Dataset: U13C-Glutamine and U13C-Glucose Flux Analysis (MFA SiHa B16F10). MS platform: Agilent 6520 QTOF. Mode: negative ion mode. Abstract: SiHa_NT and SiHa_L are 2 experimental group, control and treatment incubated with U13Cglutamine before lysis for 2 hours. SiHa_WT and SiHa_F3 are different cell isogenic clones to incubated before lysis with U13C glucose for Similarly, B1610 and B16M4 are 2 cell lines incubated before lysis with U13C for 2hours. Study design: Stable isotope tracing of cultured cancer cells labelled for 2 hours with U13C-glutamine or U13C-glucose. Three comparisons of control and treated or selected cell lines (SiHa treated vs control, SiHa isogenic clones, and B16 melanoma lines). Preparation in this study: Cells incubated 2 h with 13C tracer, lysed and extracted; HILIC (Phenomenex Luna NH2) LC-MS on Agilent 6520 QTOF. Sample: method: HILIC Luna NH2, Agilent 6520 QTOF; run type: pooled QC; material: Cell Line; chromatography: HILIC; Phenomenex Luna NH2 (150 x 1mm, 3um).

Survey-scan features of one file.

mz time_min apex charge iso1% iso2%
525.294 10.18 1.2e3 - - -
419.090 10.19 2.2e3 - - -
287.987 10.19 1.9e3 - - -
89.025 10.19 1.5e3 - - -
423.104 10.19 1.5e3 - - -
803.563 10.21 3.5e3 - - -
316.119 10.21 2.8e3 - - -
420.098 10.21 2.2e3 1 46 -
172.096 10.21 1.2e3 - - -
199.070 10.21 1.2e3 - - -
137.035 10.24 2.2e3 - - -
319.132 10.24 1.7e3 - - -
164.041 10.24 1.7e3 - - -
419.097 10.24 1.5e3 - - -
304.068 10.26 2.9e3 - - -
522.282 10.26 2.2e3 - - -
804.577 10.29 1.8e3 - - -
225.087 10.29 1.8e3 - - -
465.172 10.31 1.9e3 - - -
289.062 10.31 1.4e3 - - -
157.123 10.33 1.9e3 - - -
216.086 10.34 3.4e3 - - -
276.061 10.34 2.3e3 - - -
451.178 10.34 1.3e3 - - -
548.179 10.34 1.2e3 - - -
453.179 10.36 1.5e3 - - -
558.360 10.36 1.2e3 - - -
226.089 10.38 3.5e3 - - -
549.174 10.38 2.2e3 1 31 -
324.077 10.39 2.1e3 - - -
140.012 10.39 2.0e3 - - -
164.039 10.39 1.9e3 - - -
399.058 10.39 1.5e3 - - -
444.201 10.39 1.5e3 - - -
804.601 10.41 1.9e3 - - -
177.040 10.43 1.4e3 - - -
88.041 10.44 4.1e3 - - -
392.070 10.44 1.7e3 - - -
331.113 10.46 1.5e3 - - -
401.059 10.46 1.2e3 - - -
144.064 10.48 1.3e3 - - -
309.111 10.49 1.5e3 - - -
144.030 10.51 1.7e3 - - -
392.072 10.53 1.6e3 - - -
174.063 10.53 1.4e3 - - -
372.109 10.54 3.5e3 - - -
340.108 10.54 1.3e3 - - -
347.142 10.54 1.2e3 - - -
818.590 10.56 1.3e3 - - -
331.110 10.59 1.4e3 - - -
211.073 10.61 1.7e3 - - -
283.264 10.63 2.7e3 - - -
345.095 10.64 1.9e3 - - -
289.060 10.71 1.9e3 - - -
391.288 10.73 3.4e3 - - -
405.158 10.73 2.4e3 - - -
174.059 10.76 1.5e3 - - -
173.055 10.79 1.7e3 - - -
185.022 10.81 2.7e3 - - -
217.082 10.81 1.3e3 - - -
74.026 10.83 3.8e3 - - -
116.036 10.86 4.1e3 - - -
287.142 10.86 3.4e3 2 41 -
275.105 10.86 1.6e3 - - -
116.070 10.86 1.2e3 - - -
195.043 10.88 3.4e3 - - -
248.046 10.88 1.5e3 - - -
274.053 10.89 2.3e3 - - -
155.947 10.89 1.9e3 - - -
187.072 10.89 1.4e3 - - -
331.267 10.89 1.2e3 - - -
203.066 10.91 1.6e3 - - -
345.091 10.93 2.4e3 - - -
288.067 10.94 1.4e3 - - -
334.142 10.94 1.3e3 - - -
327.026 10.96 1.3e3 - - -
318.147 10.96 1.2e3 - - -
248.972 10.99 2.5e3 - - -
325.031 10.99 2.4e3 - - -
208.071 10.99 2.2e3 - - -
156.948 11.01 2.0e3 - - -
286.912 11.01 1.5e3 - - -
253.021 11.03 1.6e3 - - -
233.045 11.04 1.7e3 - - -
310.903 11.04 1.4e3 - - -
138.942 11.06 1.3e3 - - -
233.923 11.06 1.2e3 - - -
176.929 11.08 1.6e3 - - -
314.925 11.08 1.5e3 - - -
134.973 11.08 1.3e3 - - -
314.874 11.08 1.3e3 - - -
116.965 11.09 3.4e3 - - -
177.038 11.09 2.2e3 - - -
292.892 11.13 2.9e3 - - -
122.968 11.13 1.4e3 - - -
352.858 11.13 1.3e3 - - -
188.940 11.14 3.1e3 - - -
156.952 11.14 2.2e3 - - -
275.106 11.14 1.6e3 - - -
174.059 11.14 1.2e3 - - -
211.000 11.16 1.2e3 - - -
176.931 11.18 1.4e3 - - -
254.906 11.19 2.2e3 - - -
289.065 11.19 2.2e3 - - -
216.022 11.19 2.0e3 - - -
233.047 11.19 1.2e3 - - -
396.875 11.19 1.2e3 - - -
406.161 11.19 1.2e3 - - -
294.899 11.21 1.5e3 - - -
336.908 11.26 2.6e3 - - -
436.867 11.26 1.7e3 - - -
196.072 11.26 1.2e3 - - -
257.046 11.28 3.0e3 - - -
272.113 11.29 1.7e3 - - -
496.848 11.29 1.2e3 - - -
283.266 11.31 2.0e3 - - -
336.961 11.31 1.8e3 - - -
208.932 11.33 1.4e3 - - -
280.133 11.33 1.3e3 - - -
176.930 11.38 1.5e3 - - -
380.927 11.38 1.4e3 - - -
418.913 11.41 2.4e3 1 23 -
336.956 11.41 2.0e3 - - -
249.039 11.41 1.5e3 - - -
578.832 11.41 1.3e3 - - -
604.914 11.41 1.2e3 - - -
518.863 11.44 1.2e3 - - -
211.074 11.46 1.5e3 - - -
443.132 11.48 2.3e3 1 29 -
298.101 11.48 2.3e3 - - -
136.034 11.49 1.4e3 - - -
258.986 11.51 3.1e3 - - -
352.946 11.51 1.7e3 - - -
274.124 11.53 2.1e3 - - -
334.138 11.53 1.2e3 - - -
118.970 11.56 1.3e3 - - -
442.136 11.59 1.5e3 - - -
396.958 11.63 1.8e3 - - -
346.017 11.63 1.6e3 - - -
710.878 11.63 1.2e3 - - -
706.832 11.63 1.2e3 - - -
604.937 11.64 2.8e3 - - -
224.024 11.64 1.6e3 - - -
389.027 11.66 1.2e3 - - -
660.841 11.68 1.4e3 - - -
622.858 11.69 1.4e3 - - -
664.866 11.73 1.4e3 - - -
314.951 11.73 1.2e3 - - -
224.021 11.74 1.4e3 - - -
225.097 11.76 2.2e3 - - -
257.050 11.78 2.7e3 - - -
291.008 11.78 1.6e3 - - -
552.032 11.78 1.5e3 - - -
235.181 11.78 1.4e3 - - -
738.997 11.79 1.4e3 - - -
622.850 11.79 1.4e3 - - -
405.157 11.81 3.7e3 - - -
306.026 11.81 3.1e3 - - -
396.965 11.81 1.7e3 - - -
465.172 11.81 1.6e3 - - -
599.233 11.81 1.4e3 1 58 -
455.013 11.81 1.4e3 - - -
413.002 11.81 1.3e3 - - -
633.031 11.83 3.1e3 - - -
626.908 11.83 1.6e3 - - -
451.160 11.83 1.5e3 - - -
686.923 11.83 1.4e3 - - -
766.809 11.83 1.3e3 - - -
706.835 11.83 1.2e3 - - -
544.919 11.84 2.1e3 - - -
614.981 11.84 2.0e3 - - -
582.872 11.84 1.4e3 - - -
764.827 11.84 1.3e3 - - -
600.862 11.84 1.2e3 - - -
604.932 11.86 2.7e3 - - -
710.890 11.86 1.5e3 - - -
155.048 11.86 1.5e3 - - -
682.825 11.86 1.5e3 - - -
373.010 11.88 2.0e3 - - -
466.950 11.88 1.2e3 - - -
441.942 11.89 1.4e3 - - -
792.887 11.89 1.4e3 - - -
504.995 11.91 4.3e3 - - -
280.969 11.91 3.9e3 - - -
412.998 11.91 1.5e3 - - -
339.047 11.91 1.4e3 - - -
660.833 11.91 1.4e3 1 49 -
715.031 11.91 1.3e3 - - -
59.085 11.91 1.2e3 - - -
362.972 11.94 3.9e3 - - -
526.974 11.94 1.8e3 - - -
664.859 11.96 1.2e3 - - -
165.040 11.98 4.3e3 - - -
656.995 11.99 2.9e3 1 21 -
411.990 11.99 1.9e3 - - -
500.910 11.99 1.9e3 - - -
406.160 11.99 1.3e3 - - -
586.998 12.01 2.0e3 - - -
334.135 12.01 1.2e3 - - -
710.885 12.03 1.6e3 - - -
